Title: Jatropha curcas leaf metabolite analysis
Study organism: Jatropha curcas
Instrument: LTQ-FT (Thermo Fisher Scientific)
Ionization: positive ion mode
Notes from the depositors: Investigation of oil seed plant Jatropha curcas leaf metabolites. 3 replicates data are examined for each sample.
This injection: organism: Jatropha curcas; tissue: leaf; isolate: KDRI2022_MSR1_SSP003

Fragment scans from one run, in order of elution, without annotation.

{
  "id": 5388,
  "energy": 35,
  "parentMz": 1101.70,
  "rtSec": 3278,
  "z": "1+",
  "mass_to_charge": [665.27, 1083.75, 647.38, 1043.42, 485.32, 607.28, 486.22, 891.44, 892.43, 970.63, 339.28, 988.52, 745.36, 632.23, 504.15, 833.76, 1073.47, 598.35],
  "relInt": [10000, 3142, 2805, 2211, 1947, 1560, 746, 681, 528, 497, 459, 438, 415, 363, 332, 308, 271, 262]
}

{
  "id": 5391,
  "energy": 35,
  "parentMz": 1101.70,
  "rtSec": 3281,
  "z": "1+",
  "mass_to_charge": [665.34, 1083.61, 647.36, 1043.56, 485.31, 607.28, 892.38, 891.39, 486.31, 339.31, 970.46, 834.53, 504.32, 598.41, 873.54, 514.29, 632.37, 1073.57],
  "relInt": [10000, 3118, 2656, 1346, 1322, 1203, 778, 726, 484, 480, 433, 382, 376, 375, 327, 322, 296, 263]
}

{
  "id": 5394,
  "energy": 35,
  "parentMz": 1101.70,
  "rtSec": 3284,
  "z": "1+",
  "mass_to_charge": [665.26, 647.37, 1083.65, 485.25, 1043.40, 607.35, 486.30, 892.31, 970.53, 514.39, 339.26, 891.41, 834.47, 504.27, 988.54, 875.35, 598.32, 632.36],
  "relInt": [10000, 2363, 1827, 1566, 1176, 773, 640, 551, 534, 471, 449, 430, 322, 295, 274, 235, 222, 217]
}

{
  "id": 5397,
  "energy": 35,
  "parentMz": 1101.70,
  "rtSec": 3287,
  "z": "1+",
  "mass_to_charge": [665.32, 647.27, 1083.62, 485.37, 1043.53, 892.42, 607.42, 486.25, 891.36, 859.45, 339.13, 391.28, 632.44, 637.36, 598.46, 745.38, 514.21, 970.49],
  "relInt": [10000, 3481, 2313, 1608, 1543, 935, 930, 909, 864, 577, 555, 522, 411, 381, 360, 332, 307, 291]
}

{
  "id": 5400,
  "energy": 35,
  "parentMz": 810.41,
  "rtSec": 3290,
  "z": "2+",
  "mass_to_charge": [736.50, 679.99, 1164.51, 788.07, 722.60, 666.03, 793.14, 1065.44, 1221.60, 1165.51, 727.71, 994.50, 1066.52, 1222.59, 308.24, 681.18],
  "relInt": [10000, 5552, 1749, 1683, 1548, 1388, 1058, 794, 732, 729, 433, 432, 378, 339, 217, 200]
}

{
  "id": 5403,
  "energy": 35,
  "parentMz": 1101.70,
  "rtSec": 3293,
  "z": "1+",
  "mass_to_charge": [665.25, 1083.65, 647.38, 1043.48, 485.30, 607.27, 892.38, 891.43, 486.21, 339.22, 514.31, 970.47, 632.26, 504.32, 745.32, 391.29, 598.36, 1073.59],
  "relInt": [10000, 3059, 2937, 1857, 1497, 800, 652, 628, 582, 518, 472, 388, 382, 356, 352, 340, 286, 282]
}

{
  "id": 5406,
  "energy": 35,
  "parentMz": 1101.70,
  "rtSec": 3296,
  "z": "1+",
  "mass_to_charge": [665.40, 647.35, 1083.58, 485.31, 1043.47, 607.35, 486.28, 745.38, 664.79, 891.53, 892.51, 970.43, 339.16, 357.32, 632.17, 834.18, 778.51, 988.44],
  "relInt": [10000, 3293, 3079, 2281, 1813, 1182, 899, 685, 663, 655, 611, 522, 521, 335, 330, 298, 247, 240]
}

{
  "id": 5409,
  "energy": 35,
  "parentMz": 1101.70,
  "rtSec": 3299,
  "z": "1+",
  "mass_to_charge": [665.30, 647.34, 1083.69, 1043.41, 485.35, 891.51, 486.37, 607.27, 970.30, 339.18, 892.39, 745.34, 988.44, 504.29, 632.35, 514.25, 834.40, 357.29],
  "relInt": [10000, 3279, 2847, 2405, 1309, 906, 840, 792, 539, 490, 478, 476, 424, 412, 367, 313, 298, 264]
}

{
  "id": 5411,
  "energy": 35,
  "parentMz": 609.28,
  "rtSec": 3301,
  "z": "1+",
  "mass_to_charge": [448.20, 397.27, 577.29, 436.14, 365.27, 195.08, 396.57, 368.18, 236.17, 592.29, 591.25, 434.17, 174.19],
  "relInt": [10000, 7148, 1940, 1287, 1133, 1110, 900, 848, 566, 396, 271, 258, 219]
}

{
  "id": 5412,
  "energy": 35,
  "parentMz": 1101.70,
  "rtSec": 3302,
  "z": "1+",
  "mass_to_charge": [665.27, 1083.53, 647.31, 1043.52, 485.27, 607.37, 486.32, 892.42, 891.34, 339.11, 504.31, 970.52, 988.48, 391.19, 745.26, 514.36, 598.23, 873.66],
  "relInt": [10000, 4170, 3086, 1843, 1748, 1138, 617, 554, 494, 470, 468, 436, 382, 332, 327, 294, 289, 278]
}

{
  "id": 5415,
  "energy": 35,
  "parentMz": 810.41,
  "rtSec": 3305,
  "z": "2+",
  "mass_to_charge": [736.50, 680.00, 1164.50, 666.04, 722.57, 787.86, 1165.51, 1065.54, 788.50, 793.15, 1221.52, 727.60, 994.44, 1066.63, 1222.61, 308.24, 793.86],
  "relInt": [10000, 4883, 1809, 1591, 1467, 1226, 907, 762, 749, 645, 632, 591, 418, 338, 267, 235, 206]
}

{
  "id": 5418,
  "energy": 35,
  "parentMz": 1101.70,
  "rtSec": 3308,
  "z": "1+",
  "mass_to_charge": [665.35, 1083.59, 647.33, 1043.35, 485.27, 486.27, 891.39, 607.34, 988.55, 892.43, 339.23, 504.19, 745.45, 970.66, 637.33, 834.22, 598.34, 632.38],
  "relInt": [10000, 3181, 3091, 2559, 1759, 930, 823, 775, 728, 592, 547, 532, 421, 355, 325, 302, 280, 234]
}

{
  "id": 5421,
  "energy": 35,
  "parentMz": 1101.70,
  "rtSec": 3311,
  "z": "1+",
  "mass_to_charge": [665.35, 647.41, 1083.60, 1043.47, 485.25, 607.36, 486.31, 892.56, 970.45, 339.24, 988.36, 514.37, 504.21, 745.50, 1073.59, 536.39, 632.32, 637.36],
  "relInt": [10000, 2537, 2471, 1525, 1283, 817, 782, 581, 472, 434, 416, 412, 309, 303, 291, 289, 270, 256]
}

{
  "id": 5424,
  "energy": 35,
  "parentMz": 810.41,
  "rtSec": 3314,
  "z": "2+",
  "mass_to_charge": [736.52, 679.99, 1164.49, 722.52, 666.05, 787.83, 1221.54, 1065.43, 1165.61, 788.50, 793.52, 994.44, 728.13, 1222.56, 308.20, 1066.58, 792.85, 727.42],
  "relInt": [10000, 5425, 2075, 1500, 1422, 1185, 915, 795, 714, 624, 606, 410, 379, 323, 290, 251, 245, 239]
}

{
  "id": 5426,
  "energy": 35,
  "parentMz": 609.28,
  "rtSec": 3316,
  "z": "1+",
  "mass_to_charge": [448.24, 397.26, 577.27, 436.23, 195.11, 368.18, 365.33, 396.39, 236.15, 592.38, 395.17, 434.33, 224.18, 591.34, 174.16, 364.67],
  "relInt": [10000, 7271, 1948, 1407, 1262, 935, 930, 888, 751, 319, 287, 257, 235, 233, 211, 205]
}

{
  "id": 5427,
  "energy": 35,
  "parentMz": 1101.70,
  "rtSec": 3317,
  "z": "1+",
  "mass_to_charge": [665.26, 1083.57, 647.30, 1043.49, 485.30, 607.24, 486.30, 891.33, 892.38, 339.22, 988.48, 970.44, 504.23, 391.19, 514.22, 1073.50, 536.11, 632.22],
  "relInt": [10000, 2866, 2382, 2156, 1874, 947, 684, 634, 555, 533, 526, 469, 444, 284, 278, 266, 260, 246]
}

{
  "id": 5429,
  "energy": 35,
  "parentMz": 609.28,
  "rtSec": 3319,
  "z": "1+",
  "mass_to_charge": [448.19, 397.29, 577.28, 436.17, 195.11, 365.27, 396.52, 368.18, 236.16, 395.28, 592.22, 174.13, 434.18, 591.25],
  "relInt": [10000, 7500, 2009, 1312, 1301, 1119, 1030, 928, 598, 357, 283, 255, 250, 250]
}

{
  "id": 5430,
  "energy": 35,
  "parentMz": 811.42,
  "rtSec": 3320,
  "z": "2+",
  "mass_to_charge": [736.65, 680.09, 788.13, 737.40, 1164.54, 722.73, 666.15, 1165.59, 680.97, 793.61, 1065.49, 1221.56, 801.79, 789.01, 1222.57, 727.83, 1066.49, 994.47],
  "relInt": [10000, 5137, 1906, 1819, 1595, 1342, 1333, 1185, 937, 820, 726, 650, 638, 547, 531, 524, 407, 384]
}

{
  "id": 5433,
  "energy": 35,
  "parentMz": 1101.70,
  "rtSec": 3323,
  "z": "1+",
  "mass_to_charge": [665.31, 1083.61, 647.37, 485.32, 1043.37, 486.37, 607.38, 970.58, 504.31, 891.35, 892.22, 632.44, 745.24, 339.21, 598.41, 391.35, 514.36, 988.51],
  "relInt": [10000, 3076, 2365, 2006, 1930, 854, 839, 629, 594, 555, 429, 380, 369, 363, 362, 346, 321, 291]
}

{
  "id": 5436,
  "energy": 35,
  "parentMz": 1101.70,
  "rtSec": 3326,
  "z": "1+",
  "mass_to_charge": [665.31, 647.43, 1083.63, 1043.39, 485.30, 607.25, 892.35, 891.40, 486.24, 970.50, 514.34, 504.32, 391.28, 988.59, 646.76, 745.36, 339.15, 632.30],
  "relInt": [10000, 2632, 2478, 2186, 1725, 1134, 982, 844, 773, 682, 594, 560, 490, 463, 410, 406, 402, 340]
}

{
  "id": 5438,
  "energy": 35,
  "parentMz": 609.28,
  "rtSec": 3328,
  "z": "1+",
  "mass_to_charge": [448.20, 397.30, 577.27, 436.19, 195.11, 365.22, 368.21, 396.48, 236.22, 592.31, 395.26, 224.20, 434.30, 591.32, 366.33],
  "relInt": [10000, 7407, 1919, 1376, 1165, 1094, 928, 918, 645, 309, 306, 232, 222, 215, 209]
}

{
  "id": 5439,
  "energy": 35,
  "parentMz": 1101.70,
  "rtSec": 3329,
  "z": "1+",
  "mass_to_charge": [665.29, 1083.57, 1043.34, 647.33, 485.25, 607.39, 892.28, 486.22, 339.17, 891.38, 988.47, 745.34, 970.54, 834.24, 632.37, 859.41, 875.34, 514.12],
  "relInt": [10000, 3196, 2363, 2292, 1250, 1205, 989, 826, 745, 717, 457, 396, 381, 315, 305, 299, 298, 253]
}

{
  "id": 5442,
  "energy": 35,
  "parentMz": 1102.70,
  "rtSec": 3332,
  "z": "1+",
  "mass_to_charge": [666.32, 665.32, 1084.67, 1044.51, 648.43, 485.41, 486.40, 647.35, 892.36, 893.42, 607.25, 608.39, 971.43, 339.13, 487.41, 835.35, 504.33, 505.38],
  "relInt": [10000, 7246, 5254, 2849, 2393, 2074, 1481, 1407, 887, 839, 805, 792, 781, 678, 674, 558, 479, 410]
}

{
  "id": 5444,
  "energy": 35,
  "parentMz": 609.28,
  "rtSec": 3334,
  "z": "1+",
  "mass_to_charge": [448.22, 397.25, 577.27, 436.27, 195.09, 365.19, 368.27, 396.26, 236.21, 395.22, 592.28, 434.26, 224.21, 336.21, 174.15],
  "relInt": [10000, 7759, 1890, 1428, 1245, 1198, 826, 667, 622, 406, 287, 263, 236, 234, 209]
}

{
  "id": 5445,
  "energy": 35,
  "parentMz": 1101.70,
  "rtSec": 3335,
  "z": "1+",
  "mass_to_charge": [665.35, 647.29, 1083.70, 1043.40, 485.26, 486.19, 607.35, 339.20, 892.47, 504.27, 891.42, 988.58, 514.19, 632.32, 598.31, 372.28, 745.15, 873.95],
  "relInt": [10000, 2922, 2847, 2053, 1782, 1009, 1000, 676, 548, 537, 532, 432, 396, 394, 261, 236, 233, 227]
}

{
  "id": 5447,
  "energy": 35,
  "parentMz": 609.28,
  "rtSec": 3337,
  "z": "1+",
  "mass_to_charge": [448.22, 397.26, 577.25, 436.18, 195.16, 365.17, 368.17, 396.39, 236.11, 592.24, 395.25, 174.14, 434.18, 224.08, 591.31],
  "relInt": [10000, 7690, 2042, 1370, 1255, 1209, 915, 865, 665, 343, 314, 248, 236, 214, 206]
}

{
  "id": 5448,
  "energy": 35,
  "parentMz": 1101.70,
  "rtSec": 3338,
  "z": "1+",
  "mass_to_charge": [665.33, 1083.62, 647.40, 1043.45, 485.33, 607.41, 486.31, 891.38, 970.48, 892.34, 339.23, 988.09, 357.34, 504.45, 514.28, 988.70, 391.35, 1073.56],
  "relInt": [10000, 2974, 2625, 2330, 1615, 1190, 942, 765, 646, 641, 490, 339, 297, 293, 269, 242, 235, 231]
}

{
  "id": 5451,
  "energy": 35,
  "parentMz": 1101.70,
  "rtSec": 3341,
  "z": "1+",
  "mass_to_charge": [665.27, 647.33, 1083.69, 1043.40, 485.33, 486.31, 892.47, 607.48, 970.47, 504.12, 891.42, 339.22, 834.45, 988.43, 1073.59, 391.28, 745.32, 514.19],
  "relInt": [10000, 2678, 2673, 1932, 1401, 821, 775, 640, 581, 572, 519, 502, 490, 464, 335, 276, 274, 264]
}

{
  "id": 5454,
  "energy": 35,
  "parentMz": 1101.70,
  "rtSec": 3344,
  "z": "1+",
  "mass_to_charge": [665.35, 1083.64, 647.28, 1043.51, 485.33, 607.28, 892.32, 504.33, 970.49, 486.30, 891.36, 339.17, 745.28, 988.45, 632.28, 391.35, 514.27, 637.34],
  "relInt": [10000, 3049, 2430, 1642, 1506, 1098, 671, 634, 561, 502, 494, 453, 309, 259, 257, 232, 224, 222]
}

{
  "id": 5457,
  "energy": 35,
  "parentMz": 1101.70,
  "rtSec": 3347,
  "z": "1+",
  "mass_to_charge": [665.35, 1083.70, 647.37, 1043.36, 485.30, 607.23, 486.25, 891.47, 892.40, 339.24, 504.26, 988.34, 970.50, 391.26, 745.43, 598.29, 514.23, 536.33],
  "relInt": [10000, 2549, 2469, 1918, 1225, 1008, 861, 663, 590, 540, 493, 488, 331, 330, 305, 293, 289, 279]
}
